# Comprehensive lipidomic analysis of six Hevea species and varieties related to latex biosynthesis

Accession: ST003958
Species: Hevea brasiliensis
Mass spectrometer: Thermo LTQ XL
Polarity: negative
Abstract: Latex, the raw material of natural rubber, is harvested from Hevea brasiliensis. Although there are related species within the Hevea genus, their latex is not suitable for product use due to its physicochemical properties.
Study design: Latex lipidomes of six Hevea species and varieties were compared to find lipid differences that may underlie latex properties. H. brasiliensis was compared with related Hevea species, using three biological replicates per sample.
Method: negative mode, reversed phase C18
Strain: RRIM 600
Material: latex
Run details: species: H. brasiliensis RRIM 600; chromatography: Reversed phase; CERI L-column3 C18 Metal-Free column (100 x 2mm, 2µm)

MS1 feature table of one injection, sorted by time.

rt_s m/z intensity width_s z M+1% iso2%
376 387.0 2.1e3 8 - - -
377 250.2 2.8e3 23 - - -
388 1262.7 2.3e3 10 - - -
390 1146.0 2.6e3 22 - - -
391 544.1 2.4e3 11 - - -
399 250.1 2.5e3 11 - - -
405 249.1 1.5e4 23 - - -
405 1190.6 2.2e3 8 - - -
406 642.1 3.6e3 83 - - -
408 250.1 2.2e3 17 - - -
411 425.1 4.8e3 116 - - -
417 1146.0 2.9e3 38 - - -
419 543.1 6.7e3 14 - - -
426 502.1 6.1e3 148 - - -
426 250.2 3.5e3 9 - - -
426 211.0 3.3e3 106 - - -
433 543.1 7.7e3 19 - - -
442 249.1 1.4e4 54 - - -
443 485.2 2.3e3 14 - - -
443 880.4 1.8e3 12 - - -
454 543.1 7.4e3 105 - - -
460 250.2 4.2e3 14 - - -
468 325.2 2.1e3 13 - - -
475 485.3 2.5e3 15 - - -
477 501.1 1.7e4 244 - - -
479 641.1 1.1e4 40 - - -
479 295.0 2.6e3 6 - - -
480 233.2 7.6e3 83 - - -
482 210.9 3.0e3 9 - - -
490 1262.7 2.5e3 22 - - -
492 880.4 2.0e3 13 - - -
498 517.1 4.0e3 159 - - -
498 210.9 3.5e3 25 - - -
499 249.1 1.6e4 41 - - -
499 233.2 6.4e3 36 - - -
503 485.3 4.8e3 33 1 34 -
503 642.1 4.9e3 57 - - -
503 1190.6 2.1e3 8 - - -
503 544.1 1.9e3 7 - - -
516 485.3 5.9e3 9 - - -
